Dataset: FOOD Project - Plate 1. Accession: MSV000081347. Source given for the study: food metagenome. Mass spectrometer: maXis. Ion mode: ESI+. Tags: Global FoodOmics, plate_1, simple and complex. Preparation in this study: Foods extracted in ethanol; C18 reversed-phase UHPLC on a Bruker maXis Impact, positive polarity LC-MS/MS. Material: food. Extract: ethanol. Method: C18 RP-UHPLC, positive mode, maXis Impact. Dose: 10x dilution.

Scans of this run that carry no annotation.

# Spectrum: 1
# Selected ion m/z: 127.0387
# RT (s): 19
Product m/z;int
68.997;0.23
81.035;1.00
82.038;0.07
84.081;0.37
99.045;0.17
109.029;0.49
110.033;0.06
127.039;0.98

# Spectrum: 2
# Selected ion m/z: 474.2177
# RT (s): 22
Product m/z;int
86.097;0.47
87.055;0.03
87.099;0.04
127.039;0.08
132.101;1.00
133.061;0.16
133.105;0.07
134.045;0.09
145.049;0.04
150.092;0.03
206.044;0.04
215.049;0.07
296.075;0.05

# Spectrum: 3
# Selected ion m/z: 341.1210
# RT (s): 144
Product m/z;int
119.050;0.09
133.063;0.04
147.044;1.00
148.047;0.09
161.057;0.07
179.035;0.12
179.070;0.27
180.073;0.04
185.040;0.06
341.120;0.04

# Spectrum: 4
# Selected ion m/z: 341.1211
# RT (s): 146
Product m/z;int
91.055;0.04
97.028;0.03
119.049;0.16
120.051;0.03
147.044;1.00
148.047;0.16
179.033;0.08
179.070;0.25
185.042;0.04

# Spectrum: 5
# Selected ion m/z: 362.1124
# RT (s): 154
Product m/z;int
98.974;0.05
103.054;0.18
128.987;0.03
131.049;1.00
132.053;0.15
146.998;0.04
163.075;0.26
201.007;0.05
219.019;0.08
237.029;0.14

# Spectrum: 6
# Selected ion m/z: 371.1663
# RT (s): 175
Product m/z;int
117.035;0.03
119.049;0.06
145.027;0.21
147.044;0.17
149.058;0.05
163.039;0.06
175.039;0.07
177.054;0.39
178.054;0.04
193.049;0.16
193.118;0.06
195.135;0.07
201.037;0.11
203.051;0.18
207.064;0.10
371.168;1.00

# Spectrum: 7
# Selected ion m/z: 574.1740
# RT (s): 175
Product m/z;int
121.028;0.37
122.032;0.05
127.039;0.07
139.038;0.04
190.081;0.03
215.072;0.07
236.091;0.85
237.093;0.14
244.094;0.03
248.094;0.06
265.070;0.12
272.090;0.57
273.093;0.07
283.083;0.08
290.101;0.88
291.104;0.16
308.113;1.00
309.079;0.03
309.115;0.17
409.110;0.03

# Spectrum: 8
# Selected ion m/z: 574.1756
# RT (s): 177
Product m/z;int
121.029;1.00
122.032;0.09
127.039;0.23
139.038;0.17
145.026;0.05
145.049;0.10
147.045;0.05
177.051;0.10
215.069;0.05
236.090;0.47
237.093;0.11
265.070;0.26
272.091;0.46
273.098;0.12
276.996;0.06
283.086;0.16
284.082;0.06
290.103;0.64
291.104;0.10
308.111;0.92
309.114;0.14

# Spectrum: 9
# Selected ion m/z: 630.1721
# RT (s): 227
Product m/z;int
85.029;0.06
129.055;0.08
153.018;0.10
177.055;0.05
219.019;0.03
303.086;1.00
304.089;0.15
325.073;0.04
331.068;0.05
331.099;0.09
359.042;0.03
377.055;0.06
395.064;0.07
401.078;0.03
476.115;0.13
483.111;0.03
503.084;0.04
521.098;0.03

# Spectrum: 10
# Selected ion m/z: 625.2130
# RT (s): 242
Product m/z;int
317.102;0.08
477.987;0.05
540.005;0.12
558.015;0.04
622.029;1.00
623.032;0.24

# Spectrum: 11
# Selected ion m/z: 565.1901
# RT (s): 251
Product m/z;int
129.054;0.03
145.027;0.25
149.061;0.03
153.019;0.06
177.055;1.00
178.057;0.17
207.062;0.04
257.081;0.47
258.087;0.06
323.093;0.03

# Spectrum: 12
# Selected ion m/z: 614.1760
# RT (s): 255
Product m/z;int
147.045;0.43
153.019;0.60
177.054;0.37
207.063;0.23
287.091;0.95
303.086;0.67
309.072;0.29
315.076;0.19
331.100;1.00
337.057;0.18
379.064;0.28
403.073;0.20
460.121;0.36
483.115;0.44

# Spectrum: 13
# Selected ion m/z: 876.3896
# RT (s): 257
Product m/z;int
131.049;0.08
137.058;0.06
159.092;0.11
161.060;0.08
163.041;0.06
163.075;0.06
177.055;0.12
233.129;0.44
261.123;0.50
262.123;0.09
274.117;0.06
278.150;0.07
325.109;0.07
337.107;0.13
339.121;0.06
359.134;0.12
360.133;0.05
374.208;0.19
376.153;0.08
405.173;0.07
431.229;0.11
446.166;0.08
500.252;0.06
503.189;0.09
518.259;0.07
546.255;0.06
571.248;0.06
616.273;0.11
617.278;0.06
690.307;0.05
704.342;0.06
848.389;0.06
849.398;0.05
858.376;0.25
859.387;0.14
876.388;1.00

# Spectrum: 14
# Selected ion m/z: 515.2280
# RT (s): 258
Product m/z;int
117.035;0.06
121.064;0.05
131.049;0.08
139.039;1.00
140.045;0.10
145.030;0.09
177.053;0.31
199.036;0.13
200.047;0.07
337.053;0.23
338.055;0.07

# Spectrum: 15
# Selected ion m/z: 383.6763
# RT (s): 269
Product m/z;int
107.048;0.08
136.075;0.04
177.102;0.02
222.066;0.02
226.099;0.02
239.104;0.02
260.138;0.02
287.140;0.03
288.144;0.03
298.134;0.05
304.132;0.07
306.149;0.03
309.129;0.02
312.143;0.03
313.136;0.06
318.132;0.02
320.138;0.02
326.166;0.03
327.134;0.02
341.169;0.02
346.161;0.02
352.162;0.02
354.679;0.05
355.171;0.03
360.674;0.07
361.172;0.05
361.669;0.02
365.667;0.02
368.671;0.19
369.172;0.10
369.680;0.13
370.177;0.04
374.671;0.41
375.172;0.14
375.673;0.04
383.676;1.00

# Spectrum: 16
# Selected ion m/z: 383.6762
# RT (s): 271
Product m/z;int
107.048;0.12
136.077;0.06
193.066;0.03
212.096;0.04
216.069;0.03
226.102;0.04
231.073;0.03
239.107;0.05
245.115;0.03
250.097;0.03
259.106;0.05
260.128;0.04
287.133;0.04
293.145;0.03
298.130;0.10
304.132;0.05
313.139;0.10
317.119;0.03
321.658;0.03
326.155;0.05
326.661;0.06
332.120;0.03
332.165;0.04
352.663;0.03
354.671;0.09
355.173;0.03
360.674;0.13
361.167;0.10
361.675;0.03
368.668;0.22
369.168;0.08
369.679;0.16
370.173;0.04
374.672;0.43
375.173;0.17
383.676;1.00

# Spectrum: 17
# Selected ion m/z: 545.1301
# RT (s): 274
Product m/z;int
117.036;0.05
139.039;0.08
145.030;0.30
161.058;0.06
163.039;0.06
165.053;0.05
177.054;1.00
178.054;0.15
263.165;0.14

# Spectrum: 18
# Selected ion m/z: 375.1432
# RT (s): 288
Product m/z;int
150.030;0.12
163.075;0.09
167.032;0.04
168.041;0.07
178.025;0.10
191.069;0.23
196.037;0.29
197.038;0.04
199.024;0.03
211.059;1.00
212.063;0.12
214.048;0.04
375.143;0.09

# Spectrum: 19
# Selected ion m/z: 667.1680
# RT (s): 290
Product m/z;int
145.027;0.14
177.054;1.00
178.058;0.14
622.035;0.05

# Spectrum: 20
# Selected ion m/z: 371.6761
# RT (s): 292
Product m/z;int
120.079;0.12
145.027;0.08
177.055;0.13
211.060;0.07
211.089;0.08
229.096;0.09
230.118;0.18
244.116;0.09
257.111;0.18
262.127;0.17
270.119;0.07
271.111;0.07
272.126;0.08
279.122;0.16
284.112;0.08
285.139;0.29
290.135;0.14
291.143;0.11
298.146;0.15
305.140;0.10
314.155;0.09
326.661;0.24
327.163;0.09
327.652;0.80
328.152;0.27
328.653;0.11
335.665;0.19
336.169;0.10
340.657;0.62
341.160;0.24
349.661;1.00
350.165;0.34
353.667;0.11
362.671;0.23
363.173;0.12
371.676;0.80

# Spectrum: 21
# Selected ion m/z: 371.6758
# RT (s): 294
Product m/z;int
315.085;0.04
329.102;0.04
343.081;1.00
344.084;0.19
357.098;0.10
358.103;0.14

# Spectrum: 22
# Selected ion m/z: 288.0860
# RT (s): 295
Product m/z;int
144.080;0.09
201.057;0.16
216.061;0.06
230.045;0.05
245.067;0.08
273.061;0.65
274.064;0.17
288.087;1.00

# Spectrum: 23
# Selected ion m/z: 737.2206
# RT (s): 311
Product m/z;int
365.099;0.93
366.103;0.20
380.086;0.04
395.110;1.00
396.114;0.23
397.117;0.04

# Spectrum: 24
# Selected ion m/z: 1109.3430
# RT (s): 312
Product m/z;int
365.099;0.47
366.103;0.11
395.110;1.00
396.115;0.18
445.079;0.06
637.172;0.03
769.177;0.03

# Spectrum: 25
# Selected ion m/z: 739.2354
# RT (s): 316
Product m/z;int
177.055;0.08
297.054;0.06
299.050;0.05
350.076;0.05
365.099;1.00
366.104;0.25
395.110;0.34
396.112;0.06
397.123;0.05

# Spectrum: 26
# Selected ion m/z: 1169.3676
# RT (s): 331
Product m/z;int
365.099;0.58
366.102;0.12
425.120;1.00
426.124;0.19
427.126;0.03

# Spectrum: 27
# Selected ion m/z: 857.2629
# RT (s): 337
Product m/z;int
395.072;0.06
410.097;0.06
425.120;1.00
426.123;0.22
427.126;0.04
440.107;0.07
455.131;0.53
456.134;0.13

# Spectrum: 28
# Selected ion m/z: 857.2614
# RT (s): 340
Product m/z;int
395.074;0.05
410.093;0.08
425.120;1.00
426.125;0.18
427.127;0.04
440.109;0.07
455.131;0.62
456.137;0.15
457.138;0.03

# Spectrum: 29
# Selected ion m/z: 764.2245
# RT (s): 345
Product m/z;int
365.063;0.10
380.086;0.13
386.084;0.05
395.110;1.00
396.114;0.16
563.141;0.04
578.164;0.09
578.665;0.07

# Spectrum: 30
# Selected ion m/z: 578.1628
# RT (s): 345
Product m/z;int
357.098;0.04
362.056;0.06
370.065;0.05
371.061;1.00
372.063;0.14
377.078;0.14
378.082;0.04
379.074;0.38
380.066;0.15
386.084;0.61
387.085;0.07
394.097;0.12
395.089;0.07
401.109;0.07
548.115;0.08
548.617;0.04
563.143;0.13
563.641;0.10
564.140;0.04
570.653;0.05
571.156;0.04
578.164;0.09
